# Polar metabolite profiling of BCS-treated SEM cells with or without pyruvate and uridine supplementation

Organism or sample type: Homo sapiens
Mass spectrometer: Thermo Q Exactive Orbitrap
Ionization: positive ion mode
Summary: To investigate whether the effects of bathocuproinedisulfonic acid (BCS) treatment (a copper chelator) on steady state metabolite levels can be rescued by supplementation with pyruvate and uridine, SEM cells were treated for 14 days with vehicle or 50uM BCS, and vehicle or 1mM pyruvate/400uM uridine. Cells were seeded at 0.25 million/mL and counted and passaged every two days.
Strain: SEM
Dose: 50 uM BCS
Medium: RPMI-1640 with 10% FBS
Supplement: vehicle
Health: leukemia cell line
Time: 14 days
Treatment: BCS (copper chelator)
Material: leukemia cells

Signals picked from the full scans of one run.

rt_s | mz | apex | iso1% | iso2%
533 | 284.105 | 1.4e5 | - | -
533 | 257.997 | 1.1e5 | - | -
533 | 194.128 | 9.1e4 | - | -
533 | 296.064 | 7.9e4 | - | -
533 | 688.105 | 7.3e4 | - | -
533 | 457.301 | 6.7e4 | - | -
533 | 156.138 | 5.8e4 | - | -
533 | 173.164 | 4.8e4 | - | -
533 | 252.049 | 4.7e4 | - | -
535 | 294.108 | 3.5e5 | - | -
535 | 120.044 | 1.2e5 | - | -
535 | 95.101 | 1.1e5 | - | -
535 | 114.066 | 1.1e5 | - | -
535 | 427.097 | 1.0e5 | - | -
535 | 229.117 | 8.8e4 | - | -
535 | 176.080 | 6.8e4 | - | -
535 | 415.026 | 4.5e4 | - | -
536 | 249.107 | 6.4e5 | 10 | -
536 | 124.999 | 5.4e5 | - | -
536 | 442.125 | 4.6e5 | - | -
536 | 259.107 | 3.7e5 | - | -
536 | 83.060 | 2.5e5 | - | -
536 | 281.096 | 2.1e5 | - | -
536 | 230.095 | 2.0e5 | - | -
536 | 290.134 | 2.0e5 | - | -
536 | 98.984 | 1.8e5 | - | -
536 | 86.096 | 1.8e5 | - | -
536 | 71.073 | 1.7e5 | - | -
536 | 297.091 | 1.4e5 | - | -
536 | 150.026 | 1.1e5 | - | -
536 | 309.127 | 1.1e5 | - | -
536 | 95.060 | 6.0e4 | - | -
538 | 416.057 | 4.0e5 | - | -
538 | 214.032 | 3.9e5 | - | -
538 | 297.056 | 3.0e5 | - | -
538 | 399.031 | 2.3e5 | - | -
538 | 159.051 | 2.3e5 | - | -
538 | 101.016 | 2.3e5 | - | -
538 | 146.980 | 1.9e5 | - | -
538 | 319.062 | 1.4e5 | - | -
538 | 430.106 | 1.3e5 | - | -
538 | 544.173 | 9.5e4 | - | -
538 | 138.091 | 6.2e4 | - | -
539 | 184.073 | 5.0e5 | - | -
539 | 523.046 | 4.4e5 | - | -
539 | 398.030 | 4.3e5 | - | -
539 | 190.034 | 4.2e5 | - | -
539 | 398.015 | 3.3e5 | - | -
539 | 208.045 | 3.1e5 | - | -
539 | 173.055 | 2.9e5 | - | -
539 | 84.043 | 2.5e5 | - | -
539 | 266.086 | 2.5e5 | - | -
539 | 664.111 | 1.7e5 | - | -
539 | 155.045 | 1.7e5 | - | -
539 | 400.013 | 1.7e5 | - | -
539 | 568.054 | 1.4e5 | - | -
539 | 233.026 | 1.1e5 | - | -
539 | 182.027 | 1.1e5 | - | -
539 | 358.056 | 1.0e5 | - | -
539 | 173.091 | 9.9e4 | - | -
539 | 525.042 | 9.1e4 | - | -
539 | 245.065 | 8.5e4 | - | -
539 | 83.270 | 7.8e4 | - | -
539 | 214.099 | 7.2e4 | - | -
539 | 256.092 | 6.1e4 | - | -
541 | 345.054 | 4.6e5 | - | -
541 | 278.086 | 4.0e5 | - | -
541 | 611.080 | 2.6e5 | - | -
541 | 338.084 | 2.3e5 | - | -
541 | 108.011 | 2.3e5 | - | -
541 | 240.047 | 2.1e5 | - | -
541 | 389.009 | 2.1e5 | - | -
541 | 322.075 | 1.7e5 | - | -
541 | 144.029 | 1.6e5 | - | -
541 | 178.070 | 1.5e5 | - | -
541 | 488.233 | 1.4e5 | - | -
541 | 377.986 | 1.4e5 | - | -
541 | 305.057 | 1.3e5 | - | -
541 | 366.064 | 1.2e5 | - | -
541 | 227.102 | 1.1e5 | - | -
541 | 445.975 | 8.1e4 | - | -
541 | 164.055 | 7.6e4 | - | -
541 | 415.006 | 7.1e4 | - | -
541 | 117.091 | 5.9e4 | - | -
542 | 626.074 | 4.9e5 | - | -
542 | 156.029 | 4.6e5 | - | -
542 | 376.049 | 4.2e5 | - | -
542 | 351.054 | 3.3e5 | - | -
542 | 387.033 | 2.9e5 | - | -
542 | 177.030 | 2.5e5 | - | -
542 | 195.069 | 2.5e5 | - | -
542 | 273.018 | 2.3e5 | - | -
542 | 127.021 | 2.1e5 | - | -
542 | 177.045 | 2.0e5 | - | -
542 | 144.040 | 1.9e5 | - | -
542 | 751.085 | 1.9e5 | - | -
542 | 143.048 | 1.8e5 | - | -
542 | 380.086 | 1.7e5 | - | -
542 | 176.055 | 1.6e5 | - | -
542 | 388.031 | 1.6e5 | - | -
